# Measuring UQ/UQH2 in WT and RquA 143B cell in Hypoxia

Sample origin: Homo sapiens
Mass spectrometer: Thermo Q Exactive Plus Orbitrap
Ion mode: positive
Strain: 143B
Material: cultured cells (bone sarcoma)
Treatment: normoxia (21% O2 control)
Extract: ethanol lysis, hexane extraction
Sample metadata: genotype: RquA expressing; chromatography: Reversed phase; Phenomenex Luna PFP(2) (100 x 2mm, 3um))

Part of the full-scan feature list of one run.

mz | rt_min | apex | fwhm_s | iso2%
792.577 | 4.52 | 2.7e6 | 2 | -
820.657 | 4.52 | 1.9e6 | 3 | -
690.639 | 4.52 | 2.6e5 | 2 | -
794.594 | 4.52 | 1.9e6 | 7 | -
810.600 | 4.52 | 1.8e6 | 1 | -
819.605 | 4.52 | 6.3e5 | 7 | -
793.599 | 4.52 | 2.3e6 | 3 | -
665.516 | 4.52 | 4.7e5 | 1 | 18
639.499 | 4.53 | 2.8e5 | 3 | -
767.598 | 4.53 | 1.7e6 | 2 | -
610.594 | 4.54 | 2.0e5 | 4 | -
618.585 | 4.55 | 2.2e5 | 3 | -
616.643 | 4.55 | 2.0e5 | 1 | -
647.459 | 4.56 | 1.1e6 | 2 | 10
666.575 | 4.56 | 2.5e5 | 2 | -
644.598 | 4.56 | 3.4e5 | 3 | -
626.589 | 4.56 | 2.7e5 | 3 | -
806.563 | 4.57 | 4.3e5 | 4 | -
860.706 | 4.58 | 5.6e5 | 2 | 20
627.456 | 4.58 | 5.1e5 | 2 | 9
838.729 | 4.58 | 3.9e5 | 2 | 15
834.688 | 4.60 | 3.2e6 | 2 | 16
850.655 | 4.60 | 3.8e5 | 5 | -
628.621 | 4.60 | 2.1e5 | 7 | -
812.700 | 4.61 | 2.7e6 | 5 | -
794.704 | 4.61 | 1.2e6 | 5 | -
623.386 | 4.63 | 4.4e5 | 2 | 10
709.514 | 4.64 | 2.5e6 | 4 | -
751.525 | 4.64 | 3.4e5 | 4 | -
664.693 | 4.64 | 2.0e5 | 3 | -
666.462 | 4.65 | 1.5e6 | 3 | -
726.461 | 4.65 | 9.0e5 | 2 | -
708.511 | 4.65 | 5.0e6 | 4 | -
710.517 | 4.65 | 6.3e5 | 4 | -
736.542 | 4.65 | 4.3e6 | 4 | 14
680.480 | 4.65 | 1.2e7 | 3 | 12
607.391 | 4.65 | 2.6e6 | 2 | 9
750.521 | 4.65 | 6.7e5 | 4 | -
663.222 | 4.65 | 5.5e5 | 2 | -
722.508 | 4.65 | 2.2e5 | 4 | -
663.154 | 4.65 | 2.1e5 | 2 | -
663.454 | 4.65 | 7.6e7 | 3 | 11
685.434 | 4.65 | 5.9e6 | 2 | 12
701.409 | 4.65 | 1.3e6 | 2 | 17
664.365 | 4.65 | 5.2e5 | 2 | -
763.573 | 4.65 | 3.0e5 | 4 | -
731.488 | 4.66 | 4.4e5 | 4 | -
764.539 | 4.66 | 2.9e5 | 2 | -
616.637 | 4.67 | 2.7e5 | 9 | -
615.629 | 4.69 | 6.4e5 | 10 | -
794.699 | 4.69 | 4.4e5 | 3 | -
836.685 | 4.70 | 5.2e5 | 3 | -
821.637 | 4.70 | 3.3e5 | 3 | -
835.678 | 4.70 | 9.6e5 | 2 | -
714.538 | 4.70 | 2.8e5 | 4 | -
814.705 | 4.71 | 3.6e5 | 2 | -
837.686 | 4.71 | 2.0e5 | 2 | -
810.596 | 4.71 | 1.4e6 | 3 | -
772.595 | 4.71 | 1.3e6 | 3 | -
762.587 | 4.71 | 8.9e5 | 7 | -
796.609 | 4.71 | 8.3e5 | 3 | -
782.568 | 4.71 | 7.6e5 | 4 | -
806.563 | 4.71 | 6.9e5 | 5 | -
780.552 | 4.71 | 5.4e5 | 5 | -
822.637 | 4.71 | 5.0e5 | 3 | -
754.538 | 4.71 | 4.4e5 | 5 | -
617.508 | 4.71 | 3.0e5 | 2 | -
815.725 | 4.71 | 2.5e5 | 5 | -
746.575 | 4.71 | 3.7e6 | 3 | -
768.588 | 4.71 | 3.1e6 | 3 | 24
718.574 | 4.71 | 2.3e6 | 3 | -
692.559 | 4.71 | 1.8e6 | 3 | -
774.636 | 4.71 | 1.5e6 | 3 | -
748.615 | 4.71 | 9.6e5 | 3 | 8
789.620 | 4.71 | 9.5e5 | 3 | -
716.557 | 4.71 | 8.0e5 | 3 | -
721.586 | 4.71 | 4.6e5 | 3 | -
744.587 | 4.71 | 3.8e5 | 3 | -
610.592 | 4.71 | 3.3e5 | 6 | -
763.601 | 4.71 | 3.2e5 | 3 | -
824.654 | 4.71 | 3.2e5 | 3 | -
756.548 | 4.71 | 2.3e5 | 4 | -
776.652 | 4.71 | 2.3e5 | 3 | -
767.575 | 4.71 | 2.0e5 | 3 | -
795.614 | 4.71 | 4.3e5 | 2 | -
705.595 | 4.71 | 2.7e5 | 3 | -
646.613 | 4.71 | 5.8e6 | 2 | 12
628.603 | 4.71 | 5.1e6 | 2 | -
703.576 | 4.71 | 5.0e5 | 3 | -
818.601 | 4.71 | 4.9e5 | 3 | -
798.637 | 4.71 | 4.1e5 | 3 | -
820.612 | 4.71 | 3.5e5 | 3 | -
848.688 | 4.71 | 3.3e5 | 3 | -
800.651 | 4.71 | 2.4e5 | 3 | -
668.595 | 4.72 | 2.8e6 | 3 | 11
602.587 | 4.72 | 2.1e6 | 4 | -
620.598 | 4.72 | 2.0e6 | 4 | -
720.579 | 4.72 | 1.2e6 | 3 | -
742.572 | 4.72 | 5.4e5 | 3 | -
690.539 | 4.72 | 3.1e5 | 3 | -
